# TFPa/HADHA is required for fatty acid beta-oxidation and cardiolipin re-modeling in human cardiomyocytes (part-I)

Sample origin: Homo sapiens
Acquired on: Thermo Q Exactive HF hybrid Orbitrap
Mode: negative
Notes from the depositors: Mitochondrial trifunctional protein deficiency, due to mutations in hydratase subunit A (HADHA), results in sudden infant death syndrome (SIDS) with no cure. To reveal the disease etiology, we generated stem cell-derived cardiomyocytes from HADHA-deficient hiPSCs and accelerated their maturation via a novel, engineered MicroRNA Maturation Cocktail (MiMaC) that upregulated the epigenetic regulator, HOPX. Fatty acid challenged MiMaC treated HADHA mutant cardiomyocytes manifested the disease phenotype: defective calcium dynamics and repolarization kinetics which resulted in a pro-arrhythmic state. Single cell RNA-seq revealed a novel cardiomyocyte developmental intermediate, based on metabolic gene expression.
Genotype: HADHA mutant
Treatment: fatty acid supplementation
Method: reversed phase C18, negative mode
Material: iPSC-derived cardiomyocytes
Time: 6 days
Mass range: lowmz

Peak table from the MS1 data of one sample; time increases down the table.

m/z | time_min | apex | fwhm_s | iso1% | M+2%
469.427 | 6.48 | 2.8e5 | 4 | - | -
369.241 | 6.48 | 2.4e5 | 7 | - | -
272.096 | 6.48 | 2.0e5 | 7 | - | -
797.554 | 6.48 | 1.8e5 | 5 | - | -
182.140 | 6.48 | 1.7e5 | 5 | - | -
689.537 | 6.48 | 1.6e5 | 4 | - | -
212.134 | 6.48 | 6.1e5 | 4 | - | -
134.893 | 6.48 | 4.0e5 | 3 | - | -
101.932 | 6.48 | 2.6e5 | 11 | - | -
507.376 | 6.48 | 2.3e5 | 10 | - | -
813.540 | 6.48 | 1.6e5 | 5 | - | -
605.447 | 6.48 | 1.4e5 | 5 | - | -
136.050 | 6.48 | 1.3e5 | 7 | - | -
766.577 | 6.49 | 5.7e5 | 5 | 53 | -
394.263 | 6.49 | 4.8e5 | 6 | 25 | -
212.127 | 6.49 | 3.9e5 | 5 | - | -
139.006 | 6.49 | 3.7e5 | 10 | - | -
302.089 | 6.49 | 2.9e5 | 16 | - | -
635.574 | 6.49 | 2.7e5 | 4 | 53 | -
626.574 | 6.49 | 2.5e5 | 4 | 37 | -
159.066 | 6.49 | 2.1e5 | 6 | - | -
286.112 | 6.49 | 2.0e5 | 30 | - | -
864.575 | 6.49 | 1.9e5 | 4 | 54 | -
311.169 | 6.49 | 1.8e5 | 5 | - | -
393.285 | 6.49 | 1.8e5 | 6 | - | -
420.323 | 6.49 | 1.6e5 | 5 | - | -
136.891 | 6.49 | 1.4e5 | 3 | - | -
215.900 | 6.49 | 1.3e5 | 3 | - | -
492.362 | 6.50 | 9.4e5 | 13 | - | -
344.135 | 6.50 | 8.8e5 | 28 | 18 | -
878.591 | 6.50 | 2.8e5 | 4 | 57 | -
612.558 | 6.50 | 2.6e5 | 4 | 38 | -
621.559 | 6.50 | 2.0e5 | 4 | - | -
255.073 | 6.50 | 1.5e5 | 3 | - | -
563.399 | 6.50 | 1.3e5 | 2 | - | -
212.052 | 6.50 | 1.2e5 | 6 | - | -
822.603 | 6.51 | 2.8e5 | 5 | 48 | -
115.075 | 6.51 | 1.5e5 | 9 | - | -
886.699 | 6.51 | 1.3e5 | 2 | - | -
804.592 | 6.52 | 3.9e5 | 5 | 48 | -
212.056 | 6.52 | 2.8e5 | 13 | - | -
704.561 | 6.53 | 9.5e5 | 5 | 37 | 10
847.644 | 6.53 | 3.9e5 | 7 | - | -
799.597 | 6.53 | 3.1e5 | 5 | - | -
493.358 | 6.53 | 2.3e5 | 8 | - | -
288.031 | 6.53 | 2.2e5 | 26 | - | -
860.686 | 6.53 | 2.0e5 | 5 | - | -
359.154 | 6.53 | 1.9e5 | 11 | - | -
341.128 | 6.53 | 1.3e5 | 7 | - | -
953.696 | 6.54 | 2.9e5 | 6 | - | -
212.059 | 6.54 | 4.0e5 | 77 | - | -
660.529 | 6.54 | 1.9e5 | 4 | - | -
211.227 | 6.55 | 2.1e5 | 3 | - | -
212.927 | 6.55 | 2.1e5 | 2 | - | -
212.097 | 6.55 | 1.5e5 | 4 | - | -
114.935 | 6.56 | 2.1e5 | 8 | - | -
215.898 | 6.56 | 1.7e5 | 13 | - | -
659.527 | 6.57 | 4.5e5 | 5 | - | -
645.511 | 6.57 | 2.6e5 | 4 | 54 | -
217.923 | 6.57 | 1.2e5 | 5 | - | -
240.058 | 6.57 | 9.1e5 | 4 | 9 | -
314.078 | 6.57 | 8.1e5 | 3 | - | -
241.056 | 6.57 | 7.8e5 | 3 | - | -
315.075 | 6.57 | 5.8e5 | 3 | - | -
797.654 | 6.57 | 5.1e5 | 5 | 41 | 13
677.537 | 6.57 | 4.9e5 | 4 | 48 | -
297.047 | 6.57 | 4.2e5 | 3 | - | -
939.680 | 6.57 | 3.8e5 | 6 | 52 | -
1173.292 | 6.57 | 3.7e5 | 3 | 94 | 102
224.027 | 6.57 | 3.2e5 | 4 | - | -
166.040 | 6.57 | 3.0e5 | 4 | - | -
225.025 | 6.57 | 2.2e5 | 3 | - | -
954.698 | 6.57 | 1.7e5 | 5 | - | -
225.062 | 6.57 | 1.7e5 | 3 | - | -
208.351 | 6.57 | 1.6e5 | 21 | - | -
304.246 | 6.57 | 1.4e5 | 7 | 31 | -
294.179 | 6.57 | 1.4e5 | 12 | - | -
212.134 | 6.58 | 6.9e5 | 7 | - | -
149.009 | 6.58 | 2.5e5 | 3 | - | -
663.522 | 6.58 | 2.4e5 | 5 | 61 | -
416.284 | 6.58 | 1.2e5 | 3 | - | -
685.542 | 6.60 | 5.7e5 | 5 | 47 | -
848.647 | 6.60 | 3.6e5 | 6 | 55 | 30
144.056 | 6.60 | 3.0e5 | 238 | - | -
771.638 | 6.60 | 2.2e5 | 5 | 68 | -
927.680 | 6.60 | 2.0e5 | 4 | 44 | -
671.527 | 6.60 | 3.3e5 | 4 | 46 | -
913.664 | 6.60 | 3.1e5 | 4 | 34 | -
821.633 | 6.60 | 2.2e5 | 5 | 59 | -
114.935 | 6.60 | 1.9e5 | 5 | - | -
577.568 | 6.60 | 1.9e5 | 5 | 22 | -
331.268 | 6.62 | 3.6e5 | 16 | 28 | -
116.024 | 6.62 | 2.1e5 | 83 | - | -
383.175 | 6.62 | 1.6e5 | 14 | - | -
131.035 | 6.62 | 1.3e5 | 3 | - | -
703.553 | 6.63 | 4.9e5 | 5 | - | -
874.657 | 6.63 | 4.7e5 | 7 | 59 | -
769.624 | 6.63 | 4.4e5 | 4 | 47 | -
132.366 | 6.63 | 2.9e5 | 5 | - | -
738.555 | 6.63 | 1.4e5 | 3 | - | -
132.369 | 6.63 | 1.4e5 | 4 | - | -
146.024 | 6.63 | 1.5e5 | 3 | - | -
212.052 | 6.63 | 1.5e5 | 8 | - | -
121.028 | 6.63 | 1.3e5 | 25 | - | -
212.015 | 6.64 | 5.7e5 | 4 | - | -
565.440 | 6.64 | 2.1e5 | 4 | 43 | 45
212.131 | 6.65 | 8.5e5 | 10 | - | -
743.616 | 6.65 | 4.0e5 | 5 | 56 | -
860.640 | 6.65 | 2.3e5 | 5 | 70 | -
726.626 | 6.65 | 1.8e5 | 4 | - | -
690.541 | 6.65 | 1.6e5 | 4 | - | -
680.620 | 6.65 | 1.5e5 | 4 | - | -
882.661 | 6.65 | 1.4e5 | 4 | - | -
740.642 | 6.66 | 3.6e5 | 4 | 41 | -
834.625 | 6.66 | 1.4e5 | 6 | - | -
717.601 | 6.66 | 5.1e5 | 5 | 48 | 20
690.581 | 6.66 | 2.9e5 | 4 | 51 | 41
716.598 | 6.67 | 6.6e5 | 4 | - | -
481.331 | 6.67 | 1.7e5 | 7 | - | -
714.627 | 6.67 | 1.6e5 | 4 | 59 | -
212.097 | 6.67 | 1.3e5 | 6 | - | -
122.035 | 6.68 | 2.2e5 | 24 | - | -
212.021 | 6.69 | 6.2e5 | 8 | - | -
822.604 | 6.69 | 2.0e5 | 5 | 58 | -
613.506 | 6.70 | 3.0e5 | 4 | 58 | -
603.477 | 6.70 | 2.5e5 | 4 | 44 | 29
900.672 | 6.70 | 1.7e5 | 4 | - | -
737.552 | 6.71 | 7.4e5 | 5 | 53 | 18
614.548 | 6.71 | 6.1e5 | 5 | - | -
116.927 | 6.71 | 5.0e5 | 7 | - | -
615.542 | 6.71 | 4.5e5 | 5 | - | -
121.040 | 6.71 | 2.2e5 | 43 | - | -
788.546 | 6.71 | 1.8e5 | 23 | 50 | -
212.100 | 6.71 | 1.4e5 | 7 | - | -
212.015 | 6.72 | 4.5e5 | 4 | - | -
577.568 | 6.72 | 3.7e5 | 4 | 38 | -
115.919 | 6.73 | 6.1e5 | 7 | - | -
746.572 | 6.73 | 2.1e5 | 5 | 42 | -
220.020 | 6.74 | 1.4e5 | 9 | - | -
119.946 | 6.75 | 2.5e5 | 3 | - | -
116.971 | 6.75 | 1.8e5 | 6 | - | -
159.978 | 6.75 | 1.6e5 | 22 | - | -
854.591 | 6.75 | 1.6e5 | 3 | 58 | -
276.992 | 6.75 | 1.4e5 | 6 | - | -
369.159 | 6.75 | 1.4e5 | 7 | - | -
102.931 | 6.75 | 1.4e5 | 2 | - | -
679.508 | 6.76 | 9.9e5 | 3 | 43 | 44
629.493 | 6.76 | 9.3e5 | 3 | 42 | 36
115.919 | 6.76 | 8.5e5 | 7 | - | -
116.927 | 6.76 | 7.6e5 | 4 | - | -
139.006 | 6.76 | 7.0e5 | 12 | - | -
706.527 | 6.76 | 2.7e5 | 4 | 58 | 34
303.233 | 6.76 | 2.5e5 | 4 | - | -
577.415 | 6.76 | 2.3e5 | 3 | - | -
616.545 | 6.76 | 2.2e5 | 5 | - | -
134.893 | 6.76 | 1.8e5 | 6 | - | -
656.511 | 6.76 | 1.6e5 | 3 | - | -
311.169 | 6.76 | 1.5e5 | 15 | - | -
465.326 | 6.76 | 1.4e5 | 2 | - | -
285.222 | 6.76 | 1.2e5 | 3 | - | -
840.576 | 6.76 | 1.2e5 | 6 | - | -
830.545 | 6.76 | 1.2e5 | 2 | - | -
729.569 | 6.76 | 2.3e5 | 5 | 56 | -
873.708 | 6.76 | 2.0e5 | 5 | - | -
473.282 | 6.76 | 1.6e5 | 7 | - | -
211.229 | 6.77 | 2.0e5 | 5 | - | -
255.073 | 6.77 | 1.2e5 | 8 | - | -
212.134 | 6.78 | 6.5e5 | 5 | - | -
130.040 | 6.78 | 4.0e5 | 239 | - | -
610.579 | 6.79 | 5.9e5 | 4 | 42 | -
345.137 | 6.79 | 1.5e5 | 9 | - | -
596.563 | 6.79 | 5.7e5 | 4 | 41 | 8
715.553 | 6.79 | 1.5e5 | 4 | 67 | -
798.603 | 6.80 | 4.4e5 | 6 | 44 | -
848.580 | 6.80 | 3.9e5 | 5 | 48 | 21
871.660 | 6.80 | 3.4e5 | 4 | 51 | -
838.552 | 6.80 | 2.6e5 | 7 | - | -
212.052 | 6.80 | 1.5e5 | 9 | - | -
874.711 | 6.80 | 1.3e5 | 5 | - | -
862.596 | 6.81 | 7.4e5 | 5 | 59 | 15
844.644 | 6.81 | 6.3e5 | 5 | - | -
868.690 | 6.81 | 5.3e5 | 5 | 60 | 20
655.509 | 6.81 | 2.5e5 | 5 | - | -
854.674 | 6.81 | 2.5e5 | 4 | 57 | -
148.051 | 6.81 | 1.8e5 | 21 | - | -
282.252 | 6.81 | 1.8e5 | 26 | - | -
865.571 | 6.81 | 1.8e5 | 6 | 65 | -
379.279 | 6.81 | 1.5e5 | 3 | - | -
195.148 | 6.81 | 1.4e5 | 4 | - | -
171.067 | 6.81 | 1.4e5 | 16 | - | -
122.035 | 6.82 | 2.1e5 | 3 | - | -
155.070 | 6.82 | 1.4e5 | 4 | - | -
839.555 | 6.82 | 1.3e5 | 6 | - | -
678.605 | 6.83 | 7.1e5 | 4 | 47 | -
106.040 | 6.83 | 5.6e5 | 69 | - | -
208.354 | 6.83 | 1.4e5 | 8 | - | -
294.179 | 6.83 | 1.3e5 | 7 | - | -
664.589 | 6.84 | 6.2e5 | 4 | 45 | -
845.647 | 6.84 | 5.9e5 | 5 | 69 | -
592.567 | 6.84 | 3.2e5 | 4 | 44 | -
